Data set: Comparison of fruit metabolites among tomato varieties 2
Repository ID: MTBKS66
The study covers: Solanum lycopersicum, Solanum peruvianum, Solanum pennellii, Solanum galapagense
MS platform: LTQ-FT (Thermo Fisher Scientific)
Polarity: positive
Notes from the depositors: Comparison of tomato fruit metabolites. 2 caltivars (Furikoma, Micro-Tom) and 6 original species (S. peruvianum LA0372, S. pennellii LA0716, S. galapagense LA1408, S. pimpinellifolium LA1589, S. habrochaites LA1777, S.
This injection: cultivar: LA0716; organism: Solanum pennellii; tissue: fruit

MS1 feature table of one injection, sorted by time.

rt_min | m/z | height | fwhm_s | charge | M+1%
21.73 | 378.045 | 1.6e4 | 14 | - | -
21.79 | 598.814 | 1.6e5 | 9 | 2 | 51
21.79 | 781.272 | 8.4e4 | 7 | - | -
21.82 | 958.517 | 1.9e5 | 7 | - | -
21.82 | 487.170 | 9.2e4 | 9 | - | -
21.88 | 435.747 | 1.3e5 | 9 | - | -
21.88 | 619.208 | 9.8e4 | 9 | - | -
21.94 | 517.266 | 1.6e5 | 9 | - | -
21.97 | 458.158 | 9.7e4 | 11 | - | -
21.97 | 1033.424 | 7.0e4 | 11 | - | -
22.00 | 1195.606 | 1.6e5 | 11 | - | -
22.03 | 378.038 | 1.4e5 | 11 | - | -
22.03 | 1092.483 | 1.1e5 | 9 | - | -
22.13 | 1035.923 | 1.5e5 | 11 | - | -
22.13 | 436.749 | 1.2e5 | 15 | - | -
22.25 | 547.275 | 1.2e5 | 7 | - | -
22.34 | 526.292 | 6.2e4 | 5 | - | -
22.34 | 394.333 | 4.6e4 | 12 | - | -
22.37 | 960.534 | 1.5e5 | 7 | - | -
22.43 | 789.435 | 1.6e5 | 5 | - | -
22.43 | 526.797 | 8.1e4 | 13 | - | -
22.43 | 1358.881 | 5.1e4 | 7 | - | -
22.46 | 1047.550 | 9.6e4 | 10 | 1 | 59
22.46 | 1358.548 | 7.8e4 | 7 | - | -
22.46 | 1195.590 | 4.6e4 | 11 | - | -
22.46 | 1198.604 | 3.6e4 | 10 | - | -
22.46 | 417.357 | 3.5e4 | 13 | - | -
22.46 | 235.177 | 2.7e4 | 8 | - | -
22.46 | 741.451 | 2.0e4 | 18 | - | -
22.48 | 142.098 | 9.0e4 | 8 | - | -
22.48 | 421.750 | 7.0e4 | 7 | - | -
22.48 | 842.497 | 6.6e4 | 5 | - | -
22.48 | 249.206 | 2.8e4 | 8 | - | -
22.51 | 489.142 | 1.0e5 | 7 | - | -
22.51 | 930.515 | 5.1e4 | 7 | - | -
22.51 | 377.042 | 4.6e4 | 10 | - | -
22.51 | 722.453 | 4.3e4 | 10 | - | -
22.54 | 330.131 | 3.5e4 | 8 | - | -
22.57 | 395.156 | 1.6e5 | 8 | - | -
22.57 | 919.496 | 1.6e5 | 8 | 1 | 55
22.57 | 1049.561 | 1.5e5 | 8 | 1 | 47
22.62 | 1033.272 | 8.7e4 | 8 | 1 | 53
22.62 | 1048.576 | 3.1e4 | 8 | - | -
22.62 | 592.423 | 1.9e4 | 6 | - | -
22.65 | 1134.542 | 1.1e5 | 6 | 1 | 45
22.65 | 567.773 | 6.8e4 | 6 | 2 | 50
22.65 | 678.387 | 5.2e4 | 8 | - | -
22.65 | 399.239 | 3.1e4 | 7 | - | -
22.65 | 534.163 | 2.8e4 | 10 | - | -
22.65 | 1380.100 | 1.3e4 | 17 | - | -
22.67 | 740.462 | 1.0e5 | 8 | - | -
22.70 | 1046.559 | 8.4e4 | 14 | 1 | 46
22.70 | 379.039 | 4.8e4 | 12 | - | -
22.70 | 523.782 | 4.2e4 | 18 | 2 | 74
22.70 | 856.509 | 4.0e4 | 7 | - | -
22.73 | 1069.544 | 9.6e4 | 7 | 2 | 109
22.73 | 501.199 | 2.3e4 | 12 | - | -
22.73 | 381.036 | 1.9e4 | 40 | - | -
22.76 | 548.397 | 1.3e5 | 7 | 1 | 22
22.76 | 142.098 | 7.2e4 | 7 | - | -
22.76 | 818.918 | 1.8e4 | 16 | - | -
22.76 | 810.399 | 1.6e4 | 25 | - | -
22.76 | 382.030 | 1.2e4 | 10 | - | -
22.79 | 431.192 | 4.9e4 | 7 | - | -
22.79 | 1101.704 | 3.3e4 | 29 | - | -
22.79 | 610.274 | 1.7e4 | 20 | - | -
22.79 | 710.450 | 1.6e4 | 7 | - | -
22.82 | 724.465 | 1.3e5 | 12 | - | -
22.82 | 610.288 | 9.8e4 | 34 | - | -
22.82 | 379.039 | 4.8e4 | 19 | - | -
22.82 | 453.085 | 3.3e4 | 7 | - | -
22.82 | 266.233 | 3.3e4 | 25 | - | -
22.82 | 1118.729 | 2.0e4 | 12 | - | -
22.82 | 810.385 | 1.1e4 | 16 | - | -
22.85 | 399.239 | 5.5e4 | 5 | - | -
22.85 | 249.206 | 3.5e4 | 37 | - | -
22.85 | 469.355 | 1.8e4 | 12 | - | -
22.85 | 325.113 | 1.6e4 | 14 | - | -
22.88 | 1199.614 | 1.9e5 | 7 | - | -
22.91 | 1062.555 | 2.7e4 | 12 | - | -
22.91 | 625.182 | 2.4e4 | 7 | - | -
22.91 | 531.780 | 1.8e4 | 9 | - | -
22.94 | 518.352 | 1.3e5 | 7 | - | -
22.94 | 487.755 | 1.2e5 | 7 | 2 | 34
22.94 | 142.098 | 8.3e4 | 43 | - | -
22.94 | 974.504 | 8.0e4 | 7 | 1 | 38
22.94 | 577.799 | 7.7e4 | 7 | 2 | 41
22.94 | 842.463 | 6.3e4 | 7 | - | -
22.94 | 619.213 | 5.8e4 | 11 | - | -
22.94 | 579.772 | 4.3e4 | 7 | - | -
22.94 | 295.103 | 3.6e4 | 7 | - | -
22.97 | 1106.535 | 2.2e4 | 7 | - | -
22.97 | 239.212 | 1.7e4 | 34 | - | -
22.99 | 553.793 | 1.6e5 | 11 | 2 | 85
22.99 | 1107.585 | 7.5e4 | 7 | - | -
23.02 | 1315.184 | 9.8e4 | 5 | 1 | 66
23.02 | 1315.853 | 8.8e4 | 7 | - | -
23.02 | 1106.578 | 6.5e4 | 14 | - | -
23.02 | 376.034 | 5.8e4 | 96 | - | -
23.02 | 533.302 | 4.8e4 | 9 | - | -
